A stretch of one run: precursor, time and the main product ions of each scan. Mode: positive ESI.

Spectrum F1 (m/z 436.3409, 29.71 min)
dominant, above 50% of base peak: 100.1118
intermediate, 10-50%: 98.9838, 149.0227, 394.8427
minor, below 10%: 167.0341, 251.0455, 356.7887, 395.0588, 402.8093, 414.4487

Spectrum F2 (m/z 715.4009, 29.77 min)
dominant, above 50% of base peak: 659.4104
intermediate, 10-50%: 603.3188, 670.3853
minor, below 10%: 660.5427

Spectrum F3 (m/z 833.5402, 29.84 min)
dominant, above 50% of base peak: 184.0723, 219.1734
intermediate, 10-50%: 221.0835, 299.0599, 355.0674, 356.0696, 746.4810
minor, below 10%: 107.0500, 149.0442, 195.1020, 225.0407, 239.0905, 278.9045, 281.0483, 285.0084, 317.8479, 359.0274, 359.8990, 416.0317, 428.3287, 631.6743, 752.8915

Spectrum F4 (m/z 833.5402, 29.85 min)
dominant, above 50% of base peak: 355.0355, 356.0051, 648.5858, 747.5188
intermediate, 10-50%: 219.1277, 281.0413, 282.1209, 357.0143, 552.4061, 627.6997, 634.5977, 649.5994, 692.7192, 704.5146, 746.5696, 760.6014, 770.7067, 774.6394, 783.5964, 801.6039, 815.6952, 816.5713

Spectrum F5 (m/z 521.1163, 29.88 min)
dominant, above 50% of base peak: 280.9710, 502.4246, 503.3863
intermediate, 10-50%: 222.9598, 297.1219, 298.9802, 460.6957, 463.4252, 475.3466, 476.2637, 485.4239, 504.3978
minor, below 10%: 123.0209, 191.0685, 366.4542, 390.1867, 421.3029, 433.4958, 457.3109, 458.6619, 461.4094, 505.3388

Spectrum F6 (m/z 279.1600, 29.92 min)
dominant, above 50% of base peak: 205.1096
intermediate, 10-50%: 149.0048, 261.1849
minor, below 10%: 167.0378, 203.2119, 219.1329, 223.1903, 235.1244, 237.0914, 243.2756

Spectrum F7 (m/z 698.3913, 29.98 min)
dominant, above 50% of base peak: 600.6600, 680.5048
intermediate, 10-50%: 221.1284, 295.1699, 369.1922, 485.4448, 495.4467, 511.4554, 557.6519, 566.6403, 574.5507, 599.5654, 617.6922, 624.6315, 635.5342, 638.1581, 639.4098, 640.5177, 653.4381, 663.5568, 681.4860, 689.8052

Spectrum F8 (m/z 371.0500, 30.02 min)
dominant, above 50% of base peak: 259.1132, 328.9474, 355.0832
intermediate, 10-50%: 129.0447, 147.0548, 195.0334, 241.1286, 295.0046, 310.9582, 353.1143
minor, below 10%: 111.0460, 325.2579, 326.2867, 329.6509, 352.3684

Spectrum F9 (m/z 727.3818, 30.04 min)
dominant, above 50% of base peak: 629.6611, 654.4650, 669.4025
intermediate, 10-50%: 607.6645, 653.4689, 709.6263
minor, below 10%: 236.0947, 337.2283, 365.4279, 461.4039, 586.3938, 627.5341, 646.0597, 664.5802, 667.4297, 668.6229, 670.3923, 671.5358, 681.6935, 682.4515, 708.8175

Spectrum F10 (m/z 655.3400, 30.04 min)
dominant, above 50% of base peak: 448.1708, 449.1732, 655.3390
intermediate, 10-50%: 117.0095, 245.0924, 246.0958, 324.1791, 353.1851, 354.1898, 355.1921, 384.2002, 385.2021, 391.1050, 392.1082, 393.1111, 418.1606, 447.1673
minor, below 10%: 189.0301, 323.1740, 325.1826, 403.2128, 419.1642

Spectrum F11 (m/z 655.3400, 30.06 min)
dominant, above 50% of base peak: 448.1855, 449.2064
intermediate, 10-50%: 391.1028, 392.1431, 393.1669, 447.1938
minor, below 10%: 353.2308, 354.2733, 355.2829, 369.2277, 371.2676, 385.3101, 402.2899, 403.2784, 599.3932, 625.4240, 637.5262, 638.4623

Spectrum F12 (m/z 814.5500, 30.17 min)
dominant, above 50% of base peak: 629.5916
intermediate, 10-50%: 674.4910, 796.5819
minor, below 10%: 183.9790, 627.5579, 628.6864, 630.2737, 634.4305

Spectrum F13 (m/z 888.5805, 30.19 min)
dominant, above 50% of base peak: 703.7772
intermediate, 10-50%: 770.6110, 801.7982, 828.6143, 829.6609, 852.6133, 870.5742
minor, below 10%: 361.2784, 385.3944, 419.2057, 510.4008, 552.3943, 589.5974, 591.7845, 608.4495, 628.8496, 702.6276, 716.3735, 790.7563, 834.6199, 856.6833, 871.6671

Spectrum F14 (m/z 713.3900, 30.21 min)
dominant, above 50% of base peak: 615.7484, 632.5203, 654.6732, 655.5645, 695.7251
intermediate, 10-50%: 367.3897, 457.2625, 518.9866, 532.8130, 572.8077, 583.4034, 597.7341, 637.6826, 639.4200, 650.5890, 657.4595, 667.8254, 668.7006, 669.5807, 677.4507, 694.9572, 700.3594

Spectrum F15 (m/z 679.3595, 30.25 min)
dominant, above 50% of base peak: 606.4877, 661.5934
intermediate, 10-50%: 184.1575, 367.3108, 549.4471, 561.5445, 567.3335, 580.5602, 605.3805, 619.4673, 621.4191, 633.6331, 660.4781, 662.6125
minor, below 10%: 229.1760, 392.4487, 447.4285, 492.5394, 579.4099, 604.6396, 623.5731, 642.7231

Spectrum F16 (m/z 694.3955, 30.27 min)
dominant, above 50% of base peak: 621.3264
intermediate, 10-50%: 509.4712, 551.5808, 622.3917, 631.5648, 636.4536, 649.6055, 659.4996, 676.5809, 677.5260
minor, below 10%: 184.0480, 491.3741, 550.5818, 573.3123, 579.6025, 595.6973, 596.5252, 605.3361, 613.2903, 619.5604, 634.1246, 637.4913

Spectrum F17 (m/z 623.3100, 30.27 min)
dominant, above 50% of base peak: 623.3145
intermediate, 10-50%: 433.1525, 434.1562, 435.1586
minor, below 10%: 147.1163, 148.1196, 189.1631, 190.1666, 223.0511, 239.0460, 240.0494, 244.9967, 245.9998, 295.1085, 296.1119, 321.0279, 322.0312, 377.0903, 378.0938, 510.1864, 566.2485

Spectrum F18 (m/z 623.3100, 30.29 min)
dominant, above 50% of base peak: 433.2394, 434.2083
intermediate, 10-50%: 377.1513, 378.1501, 435.1883, 510.2702, 566.3617
minor, below 10%: 223.0517, 239.0464, 245.0072, 279.1690, 280.1404, 295.1230, 296.1184, 321.0710, 322.0743, 351.2483, 352.2302, 453.1748, 454.1863, 509.2690, 567.3271

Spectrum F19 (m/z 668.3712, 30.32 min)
dominant, above 50% of base peak: 623.3135
intermediate, 10-50%: 510.1852, 511.1893, 622.3135
minor, below 10%: 272.2087, 279.1122, 280.1167, 335.1760, 336.1794, 434.1586, 435.1557, 454.1237, 455.1299, 509.1770, 567.2507

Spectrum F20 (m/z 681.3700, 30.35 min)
dominant, above 50% of base peak: 622.3783
intermediate, 10-50%: 496.4821, 621.3224, 663.5144
minor, below 10%: 184.1037, 400.4441, 482.5151, 495.5333, 500.5567, 501.4757, 518.5308, 519.4898, 549.4655, 598.1373, 617.6689, 623.4806, 625.3712, 635.4814, 639.6038, 645.7220, 662.8205, 664.4697

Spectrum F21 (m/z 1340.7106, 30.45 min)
dominant, above 50% of base peak: 719.2646, 720.3774
intermediate, 10-50%: 332.9313, 672.3281, 768.6079, 1033.7019, 1038.5063, 1228.2834
minor, below 10%: 821.6895, 854.4143, 942.8062, 1084.3925, 1251.2662, 1281.1716, 1284.6414

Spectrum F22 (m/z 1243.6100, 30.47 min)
dominant, above 50% of base peak: 621.3424, 622.3668, 623.3930
intermediate, 10-50%: 1158.5411
minor, below 10%: 548.3079, 975.5382, 987.3802, 1225.6400

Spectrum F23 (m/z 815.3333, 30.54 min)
dominant, above 50% of base peak: 183.9653, 194.9320, 631.6055
intermediate, 10-50%: 195.9598, 337.3772, 629.7455, 630.5929, 772.4095, 797.6742, 798.6412
minor, below 10%: 184.9381, 635.4983, 636.4738, 643.3488, 674.6146, 675.5732, 676.5796, 718.6888, 771.3728, 780.6016

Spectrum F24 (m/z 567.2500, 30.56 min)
dominant, above 50% of base peak: 567.2507
intermediate, 10-50%: 215.1421, 216.1453, 223.0509, 224.0539, 271.2043, 272.2077, 273.2109, 279.1133, 280.1165, 281.1189, 378.0923, 379.0958, 454.1262, 455.1268, 510.1852, 511.1889
minor, below 10%: 159.0798, 160.0824, 217.1482, 336.1808, 337.1802

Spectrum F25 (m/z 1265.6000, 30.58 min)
dominant, above 50% of base peak: 643.3508, 644.3293, 645.3181

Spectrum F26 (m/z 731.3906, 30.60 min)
dominant, above 50% of base peak: 183.9763, 481.3777, 633.5345, 713.5530
intermediate, 10-50%: 590.5889, 621.4010, 675.3237, 686.2571, 712.9242
minor, below 10%: 184.8976, 364.2965, 367.2783, 368.2228, 392.2782, 507.3628, 546.5501, 641.4957, 643.4089, 644.5190, 646.4999, 657.5736, 714.6918

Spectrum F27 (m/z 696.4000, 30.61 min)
dominant, above 50% of base peak: 621.3438
intermediate, 10-50%: 511.4919, 622.3625, 623.4717, 678.4255
minor, below 10%: 307.2240, 553.5323, 572.5692, 598.4686, 609.0199, 615.7115, 633.6549, 636.5826, 637.3779, 638.4404, 639.7634, 651.4556, 654.4482, 679.4673

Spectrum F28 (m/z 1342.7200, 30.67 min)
dominant, above 50% of base peak: 722.3027, 1324.9718
intermediate, 10-50%: 551.1847, 603.2126, 608.5201, 650.3312, 705.3231, 706.5176, 720.4368, 731.7275, 1090.0867, 1157.2687, 1325.7926
minor, below 10%: 418.1072, 577.4431, 632.5486, 688.4893, 1040.0208, 1172.3235, 1244.1337, 1244.8545, 1268.7135

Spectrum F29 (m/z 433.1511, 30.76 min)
dominant, above 50% of base peak: 377.1009
intermediate, 10-50%: 244.9828, 279.1351, 321.0536
minor, below 10%: 215.1076, 223.0497, 377.7131

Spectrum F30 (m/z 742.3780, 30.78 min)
dominant, above 50% of base peak: 184.0726, 599.2501, 655.3113
intermediate, 10-50%: 369.1816, 543.1874, 660.2909, 684.2319
minor, below 10%: 130.8663, 184.2314, 219.1711, 300.3145, 329.0900, 333.3371, 353.8277, 363.7140, 465.6663, 618.8458, 621.2756, 630.2634, 683.2261

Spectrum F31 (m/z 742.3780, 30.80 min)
dominant, above 50% of base peak: 697.3354
intermediate, 10-50%: 601.6593, 683.3936
minor, below 10%: 184.0273, 557.4824, 599.5856, 644.6334, 655.2781, 660.3892, 684.2863, 685.3074, 686.4879, 698.2433, 723.8250, 724.5526, 725.4000

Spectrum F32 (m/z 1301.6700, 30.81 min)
dominant, above 50% of base peak: 1246.0541, 1283.7085
intermediate, 10-50%: 386.2318, 634.6157, 665.0195, 680.3384, 681.3653, 770.5323, 777.4752, 838.7571, 927.7991, 997.0345, 1018.5490, 1023.4470, 1095.9567, 1133.6335, 1184.6263, 1201.7300, 1216.7399, 1228.6156, 1243.5485, 1265.8203

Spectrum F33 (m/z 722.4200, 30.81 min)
dominant, above 50% of base peak: 100.1118
intermediate, 10-50%: 101.1150, 184.0724
minor, below 10%: 623.3127

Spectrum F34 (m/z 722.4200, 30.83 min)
dominant, above 50% of base peak: 623.3517
intermediate, 10-50%: 621.3396, 622.3639, 704.5624, 705.5494
minor, below 10%: 183.9727, 359.1989, 537.5540, 579.5414, 624.3847, 641.5934, 659.5171, 664.3934, 677.3799, 686.6127

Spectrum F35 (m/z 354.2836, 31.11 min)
dominant, above 50% of base peak: 103.0638, 175.1075
intermediate, 10-50%: 337.2343
minor, below 10%: 336.3682

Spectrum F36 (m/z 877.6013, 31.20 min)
dominant, above 50% of base peak: 219.1733, 336.1904
intermediate, 10-50%: 163.1110, 364.1852, 554.3568
minor, below 10%: 346.1752, 396.2116, 470.2263, 498.2937, 660.3972

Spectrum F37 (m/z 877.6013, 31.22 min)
dominant, above 50% of base peak: 470.2310, 576.2722
intermediate, 10-50%: 219.0764, 364.1897, 396.1959, 526.2780, 558.2996, 614.5186, 632.3387, 688.4163, 772.6226
minor, below 10%: 336.1696, 346.2161, 442.3640, 498.4392, 554.3805, 660.4613, 716.6538, 720.4509, 776.5417, 832.4998

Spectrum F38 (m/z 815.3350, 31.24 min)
dominant, above 50% of base peak: 630.6284
intermediate, 10-50%: 184.0190, 194.9689, 629.6353, 796.6738, 797.6672
minor, below 10%: 628.6893, 631.4325, 674.6396, 717.7312, 755.6117

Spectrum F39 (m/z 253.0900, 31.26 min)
dominant, above 50% of base peak: 194.9963, 211.0030, 235.1411
intermediate, 10-50%: 217.1995
minor, below 10%: 109.0505, 151.1782, 169.0576, 179.1179, 181.1556, 193.0728, 197.2049, 207.2614, 225.2369, 236.2093

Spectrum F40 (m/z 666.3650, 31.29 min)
dominant, above 50% of base peak: 621.3077
intermediate, 10-50%: 509.1827, 565.2450
minor, below 10%: 223.0510, 271.2044, 279.1135, 335.1754, 433.1521, 453.1208

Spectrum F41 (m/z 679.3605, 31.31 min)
dominant, above 50% of base peak: 661.5325
intermediate, 10-50%: 184.0738, 494.5553, 619.3148, 621.3531, 633.6587, 634.6496, 643.5968, 647.5562, 660.6201, 662.5919
minor, below 10%: 227.2523, 487.3719, 491.4695, 502.5140, 505.4123, 548.5350, 558.5276, 580.5884, 615.6017, 623.6320, 670.0477

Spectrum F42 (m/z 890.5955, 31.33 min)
dominant, above 50% of base peak: 705.6974, 771.6592, 872.6104
intermediate, 10-50%: 407.4351, 553.4927, 599.3080, 606.3452, 634.6577, 714.7195, 715.5428, 760.5739, 770.6263, 772.5929, 790.6328, 803.6724, 805.6641, 814.7657, 831.6556, 844.7347, 854.7939, 858.6809
minor, below 10%: 676.5054

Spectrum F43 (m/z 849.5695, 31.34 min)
dominant, above 50% of base peak: 219.1733
intermediate, 10-50%: 163.1110, 336.1902, 364.1851
minor, below 10%: 203.1419, 207.1733, 346.1750, 470.2258, 498.2941

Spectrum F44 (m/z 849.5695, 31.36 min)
dominant, above 50% of base peak: 558.2815, 576.3112, 614.3739, 632.4182, 776.4563
intermediate, 10-50%: 219.1100, 364.1626, 396.2141, 470.2453, 688.4231, 720.3906, 831.7980, 832.5961
minor, below 10%: 502.2534, 526.4511, 631.7273

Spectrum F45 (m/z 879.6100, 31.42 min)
dominant, above 50% of base peak: 219.0985, 471.2123, 577.2771, 578.2846
intermediate, 10-50%: 220.0908, 364.1580, 365.1667, 396.2908, 397.1833, 470.2952, 472.2788, 559.3470, 560.4214, 576.2610, 615.4922, 633.4211, 634.4088, 662.5630, 690.5024, 774.3815, 792.6068, 862.5519

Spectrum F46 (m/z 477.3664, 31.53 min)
dominant, above 50% of base peak: 459.3231
intermediate, 10-50%: 341.3266, 419.3769, 460.2592
minor, below 10%: 109.0905, 123.1067, 285.1311, 351.0010, 369.2078, 370.2830, 389.1835, 403.3773, 412.2549, 414.2943, 417.3966, 418.2303, 421.2051, 431.3426, 432.3999, 433.2103, 441.3983, 442.2325

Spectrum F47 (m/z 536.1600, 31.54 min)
dominant, above 50% of base peak: 281.0499, 299.0605, 415.0348
intermediate, 10-50%: 149.0442, 221.0832, 223.0624, 344.9750, 359.0266, 417.8555, 476.8682
minor, below 10%: 167.0547, 239.0934, 302.9068, 320.9179, 341.0159, 358.8434, 451.8601, 503.1056

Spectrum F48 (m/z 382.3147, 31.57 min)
dominant, above 50% of base peak: 103.0750
intermediate, 10-50%: 382.3180
minor, below 10%: 100.0515, 124.0729, 189.8410, 233.0025, 258.8154, 279.0815, 310.9873, 364.1940

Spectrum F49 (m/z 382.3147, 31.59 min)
dominant, above 50% of base peak: 103.0639
intermediate, 10-50%: 175.0090, 337.2439, 364.3105, 365.3465
minor, below 10%: 281.1226, 283.2961, 294.1245, 322.2217, 323.3650, 346.4048, 347.2040, 348.3616, 350.3656

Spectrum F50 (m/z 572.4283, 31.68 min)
dominant, above 50% of base peak: 313.1022
intermediate, 10-50%: 203.0682, 257.1354, 259.0561, 303.1309, 311.2082, 369.1509, 370.2299, 397.2636, 410.4767, 426.3187, 491.3394, 509.4661, 527.2037, 554.4431, 555.4374
minor, below 10%: 341.1704, 359.2111, 425.4120, 440.3841, 455.3547, 512.3776

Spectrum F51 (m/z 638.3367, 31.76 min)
dominant, above 50% of base peak: 582.2427
intermediate, 10-50%: 393.0844, 394.0875, 525.1774, 526.1806, 581.2392
minor, below 10%: 337.0225, 470.1216

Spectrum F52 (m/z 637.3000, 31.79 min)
dominant, above 50% of base peak: 525.1774, 581.2397
intermediate, 10-50%: 337.0223, 393.0844, 469.1152, 637.3021
minor, below 10%: 147.1162, 239.0459, 449.1460

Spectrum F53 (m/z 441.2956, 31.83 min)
dominant, above 50% of base peak: 269.2352, 283.2254, 315.2547, 385.3503, 396.4440, 423.4265
intermediate, 10-50%: 111.1440, 129.0914, 301.2572, 329.2293, 365.2119, 367.2275, 381.3432, 383.2011, 384.4237, 395.4252, 398.7407, 399.8198, 405.3229, 409.3275, 422.4239, 424.4131

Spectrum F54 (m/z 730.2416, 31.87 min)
dominant, above 50% of base peak: 371.0733, 429.0825, 445.0994
intermediate, 10-50%: 184.0598, 222.9860, 281.0251, 297.0474, 341.0792, 355.0460, 667.1206, 670.5394
minor, below 10%: 206.9638, 266.9474, 512.3868, 519.1637, 589.4973, 632.7372, 671.5900, 712.5100

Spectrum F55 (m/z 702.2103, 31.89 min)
dominant, above 50% of base peak: 371.1313, 429.1836, 445.1897, 667.1764, 684.4132
intermediate, 10-50%: 184.1231, 207.2092, 339.3844, 355.1962, 364.2770, 484.2826, 517.5585, 524.4279, 639.7256, 685.5085
minor, below 10%: 223.1990, 503.4543, 553.7072, 561.4850, 604.6967, 657.4636, 658.6185

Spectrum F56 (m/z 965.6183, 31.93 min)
dominant, above 50% of base peak: 947.5990
intermediate, 10-50%: 396.2055, 426.5144, 440.9885, 524.4639, 627.4525, 650.5698, 667.7479, 675.6341, 683.0770, 745.6776, 770.4261, 773.8787, 790.4144, 830.4111, 837.7064, 847.6957, 880.6361, 889.5659, 902.6393, 905.1869, 930.0306

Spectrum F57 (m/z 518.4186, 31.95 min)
dominant, above 50% of base peak: 473.2518
intermediate, 10-50%: 419.3439, 437.2756, 455.3172, 459.3092, 499.6567, 500.3640, 501.3326
minor, below 10%: 139.0701, 181.0041, 195.1082, 213.1210, 313.1628, 388.2913, 411.2486, 444.2042, 458.3033, 460.3525, 461.3763, 483.3963, 502.3381, 509.7192

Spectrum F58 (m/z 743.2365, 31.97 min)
dominant, above 50% of base peak: 645.6548, 725.5918
intermediate, 10-50%: 184.0914, 194.9521, 431.3057, 441.3895, 457.4311, 477.4881, 481.2537, 521.3134, 548.6226, 570.5206, 601.7104, 602.6077, 619.5151, 682.8810, 683.6649, 684.6486, 698.4315, 707.5896, 712.7310, 724.6543

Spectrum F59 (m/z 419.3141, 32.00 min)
dominant, above 50% of base peak: 127.0729, 275.0848
intermediate, 10-50%: 113.1000, 141.0585, 261.1226, 289.0977, 293.1634
minor, below 10%: 148.9807, 279.1873, 307.2068

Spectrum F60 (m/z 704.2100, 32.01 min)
dominant, above 50% of base peak: 184.0414, 431.1719, 447.2320, 669.2290
intermediate, 10-50%: 297.2076, 355.1164, 357.0529, 371.2240, 372.2500, 373.2203, 429.1870, 430.1814, 445.2240, 446.2247, 519.5224, 521.2250, 685.8690, 686.5740
minor, below 10%: 167.1822, 223.0135, 652.5753, 659.6490

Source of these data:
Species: Mus musculus
Mass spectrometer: LTQ Orbitrap Velos
Preparation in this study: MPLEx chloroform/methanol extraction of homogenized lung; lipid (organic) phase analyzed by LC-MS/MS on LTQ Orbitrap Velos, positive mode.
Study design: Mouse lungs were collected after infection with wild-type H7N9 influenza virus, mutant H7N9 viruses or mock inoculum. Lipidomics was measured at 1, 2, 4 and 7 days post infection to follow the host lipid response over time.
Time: 1 days
Method: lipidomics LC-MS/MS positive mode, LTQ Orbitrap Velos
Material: lung
Study: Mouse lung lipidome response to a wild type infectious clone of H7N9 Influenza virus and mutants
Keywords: omics, lipidomics, H7N9
